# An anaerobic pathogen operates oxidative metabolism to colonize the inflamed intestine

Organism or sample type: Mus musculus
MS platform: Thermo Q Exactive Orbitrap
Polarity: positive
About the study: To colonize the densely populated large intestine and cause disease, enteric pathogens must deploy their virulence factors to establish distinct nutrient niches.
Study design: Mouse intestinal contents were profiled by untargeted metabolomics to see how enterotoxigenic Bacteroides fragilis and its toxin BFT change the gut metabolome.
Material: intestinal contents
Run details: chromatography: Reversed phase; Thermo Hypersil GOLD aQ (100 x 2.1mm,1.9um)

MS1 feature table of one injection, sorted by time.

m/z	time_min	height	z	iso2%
175.0602	1.16	1.3e6	-	-
404.2140	1.16	1.2e6	-	-
229.1184	1.16	1.1e6	-	-
180.1000	1.16	1.1e6	-	-
317.1456	1.16	8.9e5	-	-
342.1659	1.16	7.8e5	1	-
334.1244	1.16	7.5e5	-	-
275.1350	1.16	7.4e5	-	-
293.1343	1.16	7.3e5	-	-
219.1340	1.17	4.1e6	1	-
301.1506	1.17	3.8e6	1	-
204.1232	1.17	3.5e6	1	-
173.0922	1.17	2.8e6	-	-
230.1136	1.17	2.5e6	-	-
290.1346	1.17	2.3e6	1	-
203.1392	1.17	2.2e6	1	-
273.1193	1.17	1.6e6	-	-
345.1768	1.17	1.6e6	-	-
261.1446	1.17	1.5e6	-	-
186.1126	1.17	1.4e6	-	-
275.1237	1.17	1.4e6	-	-
203.1027	1.17	1.4e6	-	-
274.1033	1.17	1.3e6	-	-
282.0642	1.17	1.2e6	-	-
195.1236	1.17	9.4e5	-	-
274.1873	1.17	9.0e5	-	-
318.1296	1.17	9.0e5	-	-
338.0747	1.17	8.6e5	-	-
370.1972	1.17	8.0e5	-	-
130.0976	1.17	5.5e6	-	-
258.1085	1.17	1.4e6	-	-
128.0818	1.17	9.0e5	-	-
192.1596	1.17	7.8e5	-	-
202.1075	1.17	7.8e5	-	-
360.1401	1.17	7.6e5	-	-
156.0656	1.18	4.4e6	1	-
145.1336	1.18	4.3e6	1	-
302.1346	1.18	1.8e6	1	-
264.1342	1.18	1.0e6	-	-
316.1503	1.18	8.5e5	-	-
119.0896	1.18	6.2e6	1	-
125.1302	1.18	1.8e6	-	-
144.1020	1.18	7.4e5	-	-
247.1289	1.18	4.7e6	1	-
231.1340	1.18	1.3e6	-	-
189.0871	1.19	9.6e5	-	-
280.1391	1.19	9.4e5	-	-
218.1024	1.19	8.5e5	-	-
190.1075	1.19	5.9e6	1	-
215.1392	1.19	1.7e6	-	-
256.0927	1.20	2.6e6	1	-
188.0919	1.21	4.4e6	1	-
274.0921	1.22	1.1e6	1	-
259.1289	1.23	6.2e6	1	-
176.0555	1.24	1.6e6	1	-
345.1404	1.24	7.3e5	-	-
126.1365	1.25	6.2e6	-	-
168.0656	1.26	2.4e6	-	-
150.0551	1.26	8.9e5	-	-
256.1291	1.26	9.4e5	1	-
126.1365	1.27	7.2e6	-	-
130.0863	1.27	6.5e6	-	-
210.0608	1.27	7.8e5	-	-
393.2858	1.28	7.2e5	1	-
150.0584	1.29	7.4e6	-	-
130.0863	1.29	6.9e6	-	-
254.1135	1.29	8.4e5	1	-
146.1176	1.29	2.4e6	1	-
231.0976	1.29	1.6e6	-	-
289.1393	1.30	1.0e6	1	-
140.0343	1.31	7.3e5	-	-
133.0318	1.31	2.0e6	1	4
304.1219	1.31	1.1e6	-	-
188.0555	1.32	9.5e5	1	-
141.9587	1.32	8.2e5	-	-
113.9637	1.34	8.5e5	-	-
304.1504	1.34	7.4e6	1	1
98.5122	1.35	1.0e6	-	-
105.0680	1.36	2.3e6	-	-
365.1392	1.36	2.0e6	1	5
192.6199	1.36	7.4e5	-	-
137.0460	1.37	6.0e6	-	-
259.1038	1.37	9.4e5	-	-
288.2031	1.38	6.0e6	1	-
264.1344	1.38	2.8e6	1	-
173.1287	1.38	1.3e6	-	-
385.1241	1.38	1.2e6	-	-
144.6053	1.39	4.2e6	-	-
175.1192	1.39	2.9e6	-	-
166.0726	1.39	3.5e6	-	-
290.1347	1.39	1.2e6	-	-
272.6581	1.39	7.1e5	2	-
180.1001	1.40	2.0e6	2	-
171.1493	1.40	1.9e6	-	-
146.0926	1.40	1.8e6	-	-
86.0969	1.40	1.6e6	-	-
201.6268	1.40	1.5e6	-	-
370.1973	1.40	1.1e6	-	-
224.1394	1.40	1.0e6	-	-
360.1401	1.40	1.0e6	-	-
